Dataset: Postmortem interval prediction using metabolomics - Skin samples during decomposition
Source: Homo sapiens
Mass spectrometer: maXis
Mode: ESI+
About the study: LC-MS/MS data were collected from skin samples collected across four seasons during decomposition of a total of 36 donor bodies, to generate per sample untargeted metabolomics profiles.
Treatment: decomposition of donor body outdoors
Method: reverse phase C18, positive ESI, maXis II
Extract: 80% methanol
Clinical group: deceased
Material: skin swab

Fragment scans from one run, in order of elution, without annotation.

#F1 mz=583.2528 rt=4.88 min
x 261.102, int 122
x 267.157, int 281
x 269.120, int 102
x 337.045, int 182
x 337.098, int 999
x 338.104, int 92
x 342.243, int 93
x 365.137, int 115
x 581.337, int 118
x 583.245, int 99

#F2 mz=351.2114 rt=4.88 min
x 156.080, int 127
x 165.114, int 163
x 183.114, int 149
x 203.071, int 115
x 223.086, int 141
x 245.012, int 189
x 259.116, int 105
x 303.173, int 110
x 306.167, int 120
x 351.211, int 999

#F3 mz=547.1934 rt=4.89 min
x 233.047, int 30
x 233.080, int 152
x 261.120, int 36
x 337.102, int 999
x 338.102, int 174
x 545.315, int 49

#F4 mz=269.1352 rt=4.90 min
x 123.114, int 116
x 138.035, int 137
x 163.057, int 118
x 209.051, int 146
x 233.151, int 139
x 233.195, int 266
x 251.097, int 123
x 251.206, int 189
x 267.155, int 303
x 269.135, int 999

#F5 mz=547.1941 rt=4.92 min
x 233.035, int 43
x 233.077, int 209
x 234.070, int 39
x 277.151, int 32
x 335.084, int 71
x 337.104, int 999
x 338.043, int 32
x 338.109, int 226
x 339.094, int 33

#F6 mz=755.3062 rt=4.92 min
x 183.117, int 93
x 313.181, int 97
x 395.184, int 114
x 515.189, int 89
x 516.212, int 77
x 516.236, int 77
x 635.252, int 143
x 695.276, int 473
x 696.293, int 122
x 755.304, int 999

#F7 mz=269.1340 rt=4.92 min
x 127.082, int 146
x 127.095, int 134
x 163.070, int 129
x 192.150, int 112
x 211.129, int 132
x 250.129, int 112
x 251.190, int 141
x 253.176, int 124
x 261.060, int 141
x 269.137, int 999

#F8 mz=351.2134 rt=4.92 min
x 83.087, int 288
x 159.105, int 264
x 195.097, int 376
x 235.091, int 347
x 239.126, int 329
x 287.075, int 229
x 291.200, int 253
x 317.262, int 317
x 329.118, int 229
x 349.205, int 999

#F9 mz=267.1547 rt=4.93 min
x 198.013, int 121
x 203.080, int 151
x 203.182, int 96
x 220.095, int 143
x 223.172, int 78
x 248.184, int 154
x 249.145, int 98
x 251.201, int 201
x 261.061, int 138
x 267.157, int 999

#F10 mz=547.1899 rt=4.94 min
x 99.045, int 39
x 191.141, int 32
x 233.021, int 33
x 233.076, int 251
x 234.079, int 68
x 335.091, int 81
x 337.104, int 999
x 338.100, int 203
x 339.112, int 47
x 545.285, int 55

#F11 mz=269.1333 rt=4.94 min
x 95.049, int 706
x 146.987, int 717
x 184.113, int 565
x 189.162, int 684
x 207.157, int 565
x 215.010, int 543
x 251.164, int 999
x 251.204, int 728
x 267.096, int 619
x 267.149, int 815

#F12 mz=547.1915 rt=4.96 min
x 233.080, int 155
x 335.219, int 32
x 337.019, int 32
x 337.102, int 999
x 338.106, int 162

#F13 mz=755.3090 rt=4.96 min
x 264.880, int 46
x 455.178, int 60
x 515.168, int 47
x 515.245, int 64
x 575.237, int 68
x 635.235, int 67
x 635.268, int 62
x 695.283, int 209
x 696.254, int 45
x 755.310, int 999

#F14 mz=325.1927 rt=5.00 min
x 126.065, int 583
x 137.035, int 604
x 163.068, int 687
x 217.028, int 531
x 245.133, int 541
x 273.186, int 541
x 283.278, int 593
x 285.288, int 999
x 308.216, int 572
x 323.159, int 801

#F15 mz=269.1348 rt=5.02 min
x 149.062, int 326
x 183.066, int 262
x 211.094, int 184
x 211.221, int 237
x 217.036, int 163
x 235.105, int 195
x 235.171, int 177
x 250.152, int 159
x 267.152, int 315
x 269.136, int 999

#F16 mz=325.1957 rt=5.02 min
x 98.111, int 666
x 142.105, int 605
x 195.094, int 595
x 211.070, int 575
x 214.907, int 999
x 215.023, int 595
x 237.045, int 565
x 247.219, int 525
x 283.265, int 837
x 313.195, int 575

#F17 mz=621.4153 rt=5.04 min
x 216.127, int 139
x 249.110, int 133
x 263.112, int 126
x 280.186, int 131
x 307.093, int 333
x 307.159, int 157
x 337.103, int 292
x 338.101, int 141
x 365.132, int 155
x 621.407, int 999

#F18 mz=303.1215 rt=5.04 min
x 111.114, int 505
x 127.072, int 547
x 137.135, int 673
x 145.090, int 999
x 189.171, int 473
x 241.173, int 610
x 285.242, int 515
x 285.994, int 442
x 301.139, int 620
x 301.229, int 568

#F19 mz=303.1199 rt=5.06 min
x 105.068, int 250
x 125.068, int 178
x 193.161, int 250
x 247.154, int 220
x 251.122, int 203
x 257.143, int 237
x 277.126, int 190
x 278.130, int 229
x 286.271, int 296
x 303.120, int 999

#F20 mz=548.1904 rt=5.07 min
x 233.055, int 50
x 233.085, int 155
x 337.024, int 52
x 337.103, int 999
x 338.109, int 105
x 339.093, int 38

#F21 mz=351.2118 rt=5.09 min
x 99.116, int 122
x 170.948, int 141
x 293.125, int 146
x 303.191, int 206
x 313.054, int 126
x 331.183, int 126
x 335.180, int 210
x 349.195, int 324
x 349.288, int 159
x 351.211, int 999

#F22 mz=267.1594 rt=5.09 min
x 83.084, int 61
x 95.084, int 71
x 128.115, int 138
x 159.054, int 77
x 163.070, int 129
x 167.091, int 127
x 249.239, int 55
x 250.161, int 75
x 265.147, int 72
x 267.155, int 999

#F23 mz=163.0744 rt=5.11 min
x 105.030, int 263
x 163.073, int 999

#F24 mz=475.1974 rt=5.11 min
x 117.093, int 999
x 133.102, int 407
x 139.111, int 369
x 149.057, int 946
x 163.082, int 548
x 193.089, int 674
x 233.078, int 621
x 235.088, int 354
x 261.099, int 393
x 262.121, int 611

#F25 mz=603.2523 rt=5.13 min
x 181.039, int 68
x 261.109, int 181
x 337.097, int 91
x 365.133, int 999
x 366.101, int 87
x 366.136, int 231
x 367.147, int 64
x 379.203, int 67
x 583.322, int 64
x 601.359, int 71

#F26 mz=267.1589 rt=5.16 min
x 109.103, int 111
x 125.098, int 154
x 187.154, int 134
x 189.069, int 174
x 199.164, int 116
x 216.004, int 111
x 225.015, int 113
x 249.190, int 256
x 265.176, int 118
x 267.156, int 999

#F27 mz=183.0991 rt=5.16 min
x 159.958, int 84
x 165.089, int 118
x 167.121, int 43
x 179.024, int 184
x 183.099, int 999

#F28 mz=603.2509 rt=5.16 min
x 165.137, int 67
x 227.125, int 75
x 261.109, int 442
x 285.085, int 71
x 337.050, int 71
x 365.067, int 82
x 365.133, int 999
x 366.079, int 78
x 366.132, int 274
x 369.194, int 70

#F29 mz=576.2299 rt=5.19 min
x 160.080, int 45
x 227.122, int 71
x 261.108, int 521
x 262.096, int 114
x 311.129, int 105
x 337.105, int 999
x 338.113, int 167
x 365.133, int 506
x 366.142, int 158
x 537.330, int 41

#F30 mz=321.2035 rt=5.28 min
x 95.084, int 153
x 126.967, int 131
x 146.078, int 122
x 151.064, int 114
x 259.166, int 181
x 262.143, int 105
x 286.119, int 125
x 301.152, int 111
x 319.159, int 105
x 321.204, int 999
